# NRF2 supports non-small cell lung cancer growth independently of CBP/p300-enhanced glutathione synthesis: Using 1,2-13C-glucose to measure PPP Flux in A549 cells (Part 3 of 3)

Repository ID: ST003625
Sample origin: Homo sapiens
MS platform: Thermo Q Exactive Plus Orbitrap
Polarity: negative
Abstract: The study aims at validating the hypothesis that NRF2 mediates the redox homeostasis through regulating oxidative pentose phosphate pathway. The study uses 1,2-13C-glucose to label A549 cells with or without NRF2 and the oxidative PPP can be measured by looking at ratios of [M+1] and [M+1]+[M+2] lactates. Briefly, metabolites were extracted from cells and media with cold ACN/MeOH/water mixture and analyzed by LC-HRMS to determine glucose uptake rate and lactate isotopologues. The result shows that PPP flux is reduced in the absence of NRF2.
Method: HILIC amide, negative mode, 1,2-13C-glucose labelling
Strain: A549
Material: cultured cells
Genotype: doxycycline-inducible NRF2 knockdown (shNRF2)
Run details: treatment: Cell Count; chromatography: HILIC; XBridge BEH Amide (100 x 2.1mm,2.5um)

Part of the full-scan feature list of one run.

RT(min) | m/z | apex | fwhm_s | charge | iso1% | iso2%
4.73 | 356.862 | 3.6e5 | 3 | - | - | -
4.73 | 152.986 | 3.6e5 | 3 | - | - | -
4.73 | 135.020 | 1.6e6 | 1 | - | - | -
4.73 | 236.957 | 8.6e5 | 4 | - | - | -
4.73 | 512.823 | 6.3e5 | 2 | - | - | -
4.73 | 234.029 | 6.1e5 | 3 | - | - | -
4.73 | 427.007 | 5.5e5 | 2 | - | - | -
4.73 | 294.928 | 3.5e5 | 3 | 3 | 71 | -
4.74 | 130.086 | 3.3e6 | 5 | - | - | -
4.74 | 140.986 | 9.6e5 | 4 | - | - | -
4.74 | 345.142 | 5.3e5 | 2 | - | - | -
4.74 | 314.881 | 4.6e5 | 2 | - | - | -
4.74 | 231.018 | 3.6e5 | 2 | - | - | -
4.74 | 394.846 | 3.6e5 | 2 | - | - | -
4.74 | 145.013 | 3.4e5 | 2 | - | - | -
4.74 | 254.913 | 3.5e6 | 3 | - | - | -
4.74 | 306.077 | 2.6e6 | 7 | - | - | -
4.74 | 178.884 | 2.2e6 | 3 | - | - | -
4.74 | 165.019 | 1.9e6 | 2 | - | - | -
4.74 | 117.018 | 1.7e6 | 9 | 1 | 12 | -
4.74 | 236.902 | 1.7e6 | 2 | - | - | -
4.74 | 91.030 | 1.2e6 | 5 | - | - | -
4.74 | 189.040 | 1.0e6 | 3 | - | - | -
4.74 | 230.015 | 9.1e5 | 3 | - | - | -
4.74 | 163.024 | 8.4e5 | 6 | - | - | -
4.74 | 321.088 | 7.8e5 | 3 | - | - | -
4.74 | 198.893 | 4.6e5 | 3 | - | - | -
4.74 | 141.070 | 3.8e5 | 3 | - | - | -
4.75 | 134.017 | 2.7e6 | 1 | - | - | -
4.75 | 197.894 | 2.1e6 | 3 | 1 | 13 | -
4.75 | 268.974 | 1.5e6 | 5 | 1 | 7 | -
4.75 | 318.047 | 5.4e5 | 3 | - | - | -
4.75 | 232.022 | 5.2e5 | 3 | - | - | -
4.75 | 253.039 | 4.2e5 | 1 | - | - | -
4.75 | 276.895 | 3.8e5 | 3 | - | - | -
4.75 | 285.040 | 3.5e5 | 2 | - | - | -
4.75 | 308.083 | 3.4e5 | 6 | - | - | -
4.75 | 67.676 | 5.4e5 | 3 | - | - | -
4.75 | 67.788 | 3.4e5 | 3 | - | - | -
4.76 | 403.999 | 3.1e6 | 2 | 1 | 43 | -
4.76 | 379.121 | 2.1e6 | 3 | 1 | 18 | -
4.76 | 377.114 | 2.0e6 | 3 | 1 | 29 | -
4.76 | 402.995 | 1.8e6 | 2 | - | - | -
4.76 | 406.005 | 1.6e6 | 2 | - | - | -
4.76 | 407.009 | 8.7e5 | 2 | 1 | 30 | -
4.76 | 340.996 | 3.8e5 | 5 | - | - | -
4.76 | 359.006 | 3.5e5 | 3 | - | - | -
4.76 | 261.029 | 2.1e6 | 3 | 1 | 7 | -
4.76 | 116.071 | 1.8e6 | 16 | - | - | -
4.76 | 96.937 | 1.4e6 | 4 | - | - | -
4.76 | 631.067 | 1.2e6 | 3 | - | - | -
4.76 | 630.064 | 9.7e5 | 2 | - | - | -
4.76 | 130.050 | 4.6e5 | 24 | - | - | -
4.76 | 307.080 | 4.4e5 | 7 | - | - | -
4.76 | 68.012 | 4.3e5 | 1 | - | - | -
4.76 | 166.043 | 4.3e5 | 5 | - | - | -
4.76 | 276.048 | 3.9e5 | 2 | - | - | -
4.77 | 61.017 | 4.5e6 | 1 | - | - | -
4.77 | 304.540 | 2.4e6 | 2 | - | - | -
4.77 | 633.074 | 9.4e5 | 2 | 1 | 46 | 35
4.77 | 632.070 | 8.5e5 | 3 | - | - | -
4.77 | 302.534 | 7.2e5 | 3 | - | - | -
4.77 | 259.023 | 6.7e5 | 3 | - | - | -
4.77 | 274.042 | 3.8e5 | 2 | - | - | -
4.77 | 606.075 | 4.9e6 | 3 | - | - | -
4.77 | 304.039 | 3.6e6 | 2 | - | - | -
4.77 | 67.677 | 1.2e6 | 2 | - | - | -
4.77 | 136.023 | 1.1e6 | 2 | - | - | -
4.77 | 67.789 | 8.9e5 | 2 | - | - | -
4.77 | 67.566 | 7.8e5 | 2 | - | - | -
4.77 | 275.045 | 5.7e5 | 2 | - | - | -
4.78 | 61.017 | 4.5e6 | 6 | - | - | -
4.78 | 305.043 | 2.8e6 | 3 | 2 | 58 | -
4.78 | 303.537 | 2.2e6 | 3 | - | - | -
4.78 | 198.983 | 1.8e6 | 4 | - | - | -
4.78 | 144.904 | 1.7e6 | 2 | - | - | -
4.78 | 303.035 | 1.3e6 | 2 | - | - | -
4.78 | 119.016 | 1.1e6 | 7 | - | - | -
4.78 | 225.004 | 9.9e5 | 4 | - | - | -
4.78 | 67.900 | 8.5e5 | 2 | - | - | -
4.78 | 171.040 | 6.1e5 | 3 | - | - | -
4.78 | 243.098 | 5.4e5 | 2 | - | - | -
4.78 | 131.034 | 4.9e5 | 4 | - | - | -
4.78 | 67.454 | 4.1e5 | 2 | - | - | -
4.78 | 629.060 | 3.8e5 | 2 | - | - | -
4.78 | 135.029 | 1.0e6 | 5 | - | - | -
4.78 | 195.050 | 8.9e5 | 5 | - | - | -
4.78 | 142.904 | 7.7e5 | 2 | - | - | -
4.78 | 117.009 | 7.4e5 | 2 | - | - | -
4.78 | 94.979 | 5.4e5 | 4 | - | - | -
4.78 | 763.090 | 5.3e5 | 2 | - | - | -
4.79 | 112.936 | 2.9e6 | 2 | - | - | -
4.79 | 89.023 | 2.9e6 | 6 | - | - | -
4.79 | 540.054 | 2.2e6 | 3 | - | - | -
4.79 | 666.116 | 1.3e6 | 2 | 1 | 60 | 36
4.79 | 545.071 | 9.3e5 | 2 | 1 | 45 | -
4.79 | 304.062 | 8.8e5 | 3 | - | - | -
4.79 | 263.045 | 7.1e5 | 2 | - | - | -
4.79 | 762.086 | 5.2e5 | 2 | - | - | -
4.79 | 760.080 | 4.7e5 | 2 | - | - | -
